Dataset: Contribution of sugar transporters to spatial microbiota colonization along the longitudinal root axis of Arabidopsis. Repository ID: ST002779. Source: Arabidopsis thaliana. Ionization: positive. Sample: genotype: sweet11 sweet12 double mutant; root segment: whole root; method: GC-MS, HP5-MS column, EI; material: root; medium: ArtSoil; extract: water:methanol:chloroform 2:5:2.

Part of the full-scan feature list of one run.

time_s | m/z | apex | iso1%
351 | 131.1 | 5.7e4 | 14
355 | 152.0 | 2.5e5 | 13
355 | 166.1 | 3.8e4 | -
355 | 167.0 | 3.1e4 | 18
357 | 207.0 | 2.1e5 | 22
357 | 295.1 | 6.4e4 | 32
369 | 207.0 | 3.5e5 | 20
369 | 295.1 | 9.8e4 | 30
369 | 73.1 | 1.5e5 | 10
370 | 199.0 | 5.7e4 | 13
370 | 184.0 | 4.6e4 | 12
372 | 149.0 | 2.2e4 | 11
372 | 117.1 | 1.3e5 | 13
372 | 190.1 | 4.0e4 | -
372 | 191.1 | 4.0e4 | -
378 | 173.1 | 2.4e4 | 15
389 | 72.1 | 4.5e4 | -
397 | 201.1 | 5.9e4 | 17
398 | 105.0 | 6.8e4 | 10
398 | 136.0 | 3.1e4 | 9
401 | 116.1 | 2.6e5 | 12
401 | 73.1 | 1.0e5 | -
412 | 102.1 | 5.2e4 | -
412 | 169.1 | 4.8e4 | 13
412 | 154.1 | 4.2e4 | -
412 | 97.1 | 3.8e4 | 10
412 | 83.1 | 3.8e4 | 9
412 | 87.1 | 2.0e4 | -
415 | 281.0 | 3.8e4 | 29
416 | 169.1 | 4.4e4 | 13
416 | 154.1 | 4.2e4 | 11
416 | 83.1 | 3.9e4 | -
416 | 97.1 | 3.7e4 | 14
419 | 84.1 | 6.8e4 | 7
419 | 265.1 | 5.5e4 | 16
419 | 226.1 | 4.1e4 | 14
419 | 183.1 | 3.5e4 | -
424 | 152.0 | 7.8e4 | 13
424 | 167.1 | 2.6e4 | 16
427 | 147.1 | 2.6e6 | 17
427 | 73.1 | 1.5e6 | 10
427 | 133.0 | 8.8e5 | 17
427 | 220.1 | 6.8e5 | 18
427 | 235.1 | 6.5e5 | 20
427 | 146.1 | 3.6e5 | -
427 | 160.0 | 2.2e5 | 16
427 | 86.0 | 2.0e5 | 13
427 | 72.1 | 1.6e5 | -
427 | 131.0 | 1.6e5 | -
427 | 100.0 | 1.6e5 | 12
427 | 89.0 | 1.5e5 | 10
427 | 103.0 | 1.3e5 | 13
427 | 205.1 | 1.1e5 | 18
427 | 190.1 | 1.1e5 | 19
427 | 174.0 | 7.4e4 | -
427 | 117.0 | 5.9e4 | -
427 | 132.0 | 5.4e4 | -
427 | 163.0 | 4.7e4 | 21
427 | 119.0 | 4.7e4 | 16
427 | 70.0 | 3.7e4 | -
427 | 130.0 | 3.4e4 | -
427 | 115.0 | 2.5e4 | -
427 | 66.0 | 2.3e4 | -
427 | 118.0 | 2.2e4 | -
429 | 355.1 | 4.0e4 | 35
429 | 267.0 | 3.3e4 | 28
429 | 155.0 | 3.5e4 | 18
436 | 86.1 | 1.2e5 | 7
448 | 180.1 | 1.1e5 | 17
448 | 165.0 | 3.5e4 | 16
450 | 70.1 | 3.9e4 | 7
451 | 86.1 | 7.2e4 | 9
451 | 73.1 | 7.1e4 | -
451 | 207.0 | 2.0e4 | 21
451 | 281.0 | 1.6e5 | 30
451 | 369.1 | 6.1e4 | 37
453 | 163.0 | 2.0e4 | 18
454 | 241.0 | 1.4e5 | 17
460 | 132.1 | 5.2e5 | 12
460 | 73.1 | 3.3e5 | 10
460 | 89.0 | 6.2e4 | 11
460 | 102.1 | 4.6e4 | -
460 | 176.1 | 2.9e4 | 18
461 | 211.0 | 3.4e4 | 14
475 | 228.1 | 2.4e5 | 13
475 | 73.1 | 1.6e5 | 10
475 | 184.0 | 1.0e5 | 11
475 | 134.0 | 7.0e4 | 12
475 | 110.0 | 5.9e4 | 4
475 | 77.0 | 4.4e4 | -
478 | 281.0 | 3.6e4 | 28
480 | 73.1 | 1.1e5 | 9
480 | 144.1 | 3.6e5 | 14
480 | 218.1 | 8.3e4 | 24
490 | 73.1 | 5.3e4 | -
490 | 281.0 | 1.2e5 | 30
490 | 369.1 | 4.2e4 | 38
491 | 148.1 | 2.5e4 | -
491 | 171.1 | 6.6e4 | 19
491 | 189.1 | 6.5e4 | 20
